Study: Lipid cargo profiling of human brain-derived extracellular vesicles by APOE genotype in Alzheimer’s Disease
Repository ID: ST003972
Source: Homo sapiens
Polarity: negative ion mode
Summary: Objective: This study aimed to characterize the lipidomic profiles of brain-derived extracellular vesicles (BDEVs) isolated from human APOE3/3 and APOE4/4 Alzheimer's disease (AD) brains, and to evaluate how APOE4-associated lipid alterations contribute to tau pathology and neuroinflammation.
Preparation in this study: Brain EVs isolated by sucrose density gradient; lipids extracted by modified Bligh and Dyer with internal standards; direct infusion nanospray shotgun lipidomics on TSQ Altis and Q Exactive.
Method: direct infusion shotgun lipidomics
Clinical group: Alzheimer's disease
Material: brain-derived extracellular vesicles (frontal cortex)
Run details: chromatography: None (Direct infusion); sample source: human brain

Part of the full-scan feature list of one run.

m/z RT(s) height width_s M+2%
660.449 140 3.4e5 14 -
926.429 140 3.4e5 12 -
700.941 140 3.3e5 12 -
575.948 140 3.3e5 16 -
654.949 140 3.2e5 20 -
726.441 140 3.1e5 12 -
710.447 140 3.1e5 15 -
920.927 140 3.0e5 15 -
558.956 140 2.8e5 12 -
959.425 140 2.7e5 10 -
890.934 140 2.6e5 11 -
754.943 140 2.6e5 19 -
954.929 140 2.6e5 16 -
641.949 140 2.5e5 15 -
680.958 140 2.4e5 12 -
817.936 140 2.4e5 12 -
859.431 140 2.3e5 11 -
811.899 140 2.2e5 16 -
691.947 140 2.1e5 19 -
720.941 140 2.1e5 16 -
778.903 140 1.9e5 14 -
961.889 140 1.9e5 8 -
658.951 140 1.8e5 12 -
678.909 140 1.8e5 12 -
986.918 140 1.7e5 21 -
944.889 140 1.7e5 16 -
600.947 140 1.7e5 20 -
783.934 140 1.6e5 9 -
768.958 140 1.6e5 26 -
878.897 140 1.5e5 6 -
774.939 140 1.5e5 11 -
668.447 140 1.3e5 8 -
568.970 140 1.2e5 22 -
888.938 140 1.2e5 10 -
768.441 140 1.2e5 5 -
756.938 140 1.2e5 12 -
788.945 140 1.1e5 23 -
892.428 140 1.1e5 10 -
638.954 140 1.1e5 14 -
582.438 140 1.1e5 12 -
770.938 140 1.0e5 11 -
880.946 140 8.9e4 7 -
562.316 140 8.5e4 4 -
936.844 140 7.7e4 5 -
745.907 140 1.4e5 10 -
658.941 140 1.1e5 7 -
904.952 140 8.3e4 5 -
684.946 141 2.5e5 24 -
709.441 141 1.2e5 40 -
601.953 141 2.0e5 12 -
578.915 141 1.0e5 9 -
825.933 142 1.1e6 16 -
875.930 142 1.0e6 14 -
958.923 142 8.1e5 15 -
892.931 142 7.8e5 16 -
975.924 142 6.9e5 18 -
991.919 142 4.2e5 14 -
643.448 142 4.1e5 21 -
941.923 142 4.1e5 12 -
893.433 142 3.7e5 6 -
976.426 142 3.1e5 6 -
750.938 142 2.8e5 5 -
760.443 142 2.7e5 8 -
909.428 142 2.7e5 14 -
900.927 142 2.4e5 8 -
850.931 142 2.3e5 10 -
809.434 142 2.3e5 13 -
993.427 142 2.2e5 17 -
883.928 142 2.1e5 9 -
933.925 142 2.0e5 12 -
983.921 142 2.0e5 14 -
627.453 142 1.9e5 18 -
974.920 142 1.8e5 19 -
994.886 142 1.8e5 9 -
860.437 142 1.6e5 20 -
928.894 142 1.3e5 13 -
741.944 142 2.2e5 15 -
575.958 142 1.5e5 20 -
635.451 142 1.1e5 9 -
748.502 142 1.0e5 3 -
751.529 143 1.3e5 9 -
988.846 143 8.6e4 18 -
711.905 143 1.4e5 11 -
630.961 143 1.3e5 20 -
830.594 143 9.1e4 6 -
756.938 144 9.8e4 4 -
932.525 144 9.0e4 4 -
874.932 145 1.0e5 3 -
674.268 145 1.0e5 22 -
645.913 146 1.8e5 18 -
957.925 146 1.2e5 4 -
808.513 146 1.0e5 13 -
911.566 146 9.5e4 5 -
878.897 147 1.2e5 4 -
788.583 147 9.1e4 13 -
729.545 148 1.2e5 25 -
780.534 149 1.8e5 9 -
876.652 149 1.2e5 20 -
685.611 149 1.1e5 12 -
756.519 149 1.1e5 8 -
